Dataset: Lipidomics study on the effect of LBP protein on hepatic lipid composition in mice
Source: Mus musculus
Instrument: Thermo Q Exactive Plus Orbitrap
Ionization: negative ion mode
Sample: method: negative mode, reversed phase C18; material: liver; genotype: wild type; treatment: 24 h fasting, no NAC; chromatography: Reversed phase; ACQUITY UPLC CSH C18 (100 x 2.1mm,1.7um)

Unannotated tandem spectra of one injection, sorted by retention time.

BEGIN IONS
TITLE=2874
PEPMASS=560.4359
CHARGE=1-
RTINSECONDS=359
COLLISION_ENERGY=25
560.4357 100
301.2133 1
227.1878 1
140.1049 1
END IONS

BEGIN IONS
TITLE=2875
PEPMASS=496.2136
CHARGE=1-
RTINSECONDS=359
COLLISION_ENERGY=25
496.2083 59
483.2042 72
452.2217 89
440.2225 100
301.2438 56
301.2107 63
231.9283 45
175.9406 65
119.0885 43
115.9194 98
110.9391 49
END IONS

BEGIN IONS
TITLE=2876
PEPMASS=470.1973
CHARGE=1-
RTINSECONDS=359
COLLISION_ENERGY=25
470.1933 40
457.1909 67
426.2087 94
425.2001 29
414.2100 100
386.2156 22
301.2419 39
301.2021 40
296.3387 20
175.9406 25
169.8372 26
115.9198 39
99.9251 21
82.9882 20
END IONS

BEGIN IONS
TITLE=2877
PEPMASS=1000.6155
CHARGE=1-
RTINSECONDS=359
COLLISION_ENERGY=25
568.6418 19
483.6790 19
413.9898 22
412.6751 21
331.2172 20
301.2197 26
191.0102 21
143.0298 19
124.9304 19
110.9516 22
93.0096 19
84.0079 100
80.9159 31
END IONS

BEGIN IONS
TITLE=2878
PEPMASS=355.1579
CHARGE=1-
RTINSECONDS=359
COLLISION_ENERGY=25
355.1579 100
301.2420 5
301.2102 7
213.0480 5
211.8222 5
116.9275 21
99.9251 10
89.1134 4
END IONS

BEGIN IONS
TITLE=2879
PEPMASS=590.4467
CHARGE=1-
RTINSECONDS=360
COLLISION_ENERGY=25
590.4474 100
319.7650 3
301.2176 10
213.2194 3
204.8836 3
END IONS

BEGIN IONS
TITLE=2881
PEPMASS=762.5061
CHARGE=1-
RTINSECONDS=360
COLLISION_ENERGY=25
737.1046 11
508.8076 11
431.2382 10
355.3858 10
327.2329 17
303.2328 100
279.2319 13
248.0032 12
235.0584 9
102.0882 10
93.0438 10
END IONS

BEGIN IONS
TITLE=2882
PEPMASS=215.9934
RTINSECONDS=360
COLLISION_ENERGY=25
215.9935 100
144.0080 2
END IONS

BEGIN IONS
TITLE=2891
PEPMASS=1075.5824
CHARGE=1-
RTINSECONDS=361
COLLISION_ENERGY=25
958.5867 8
895.4962 8
373.3942 8
301.2412 17
301.1989 15
159.9749 9
158.9748 56
116.9196 20
115.9198 100
99.9238 8
END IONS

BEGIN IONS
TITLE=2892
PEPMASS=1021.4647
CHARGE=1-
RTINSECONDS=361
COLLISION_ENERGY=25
817.5023 100
738.2756 4
634.8915 4
469.7474 3
445.2257 3
443.3670 3
346.6965 4
327.2330 42
301.2330 5
283.2429 14
279.2327 65
229.1957 5
117.1471 3
112.9850 7
93.9664 3
END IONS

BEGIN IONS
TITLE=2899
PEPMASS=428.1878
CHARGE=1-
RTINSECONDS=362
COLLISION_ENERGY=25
392.2041 9
383.1897 100
301.2190 7
144.9225 27
116.9272 15
115.9196 75
100.9324 6
99.9249 72
END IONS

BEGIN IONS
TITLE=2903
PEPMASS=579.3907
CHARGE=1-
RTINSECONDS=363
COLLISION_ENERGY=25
579.3891 100
543.2573 11
403.3576 20
400.7436 11
301.2431 27
301.2039 25
180.1913 11
175.0241 13
113.0235 82
99.0079 13
85.0285 23
END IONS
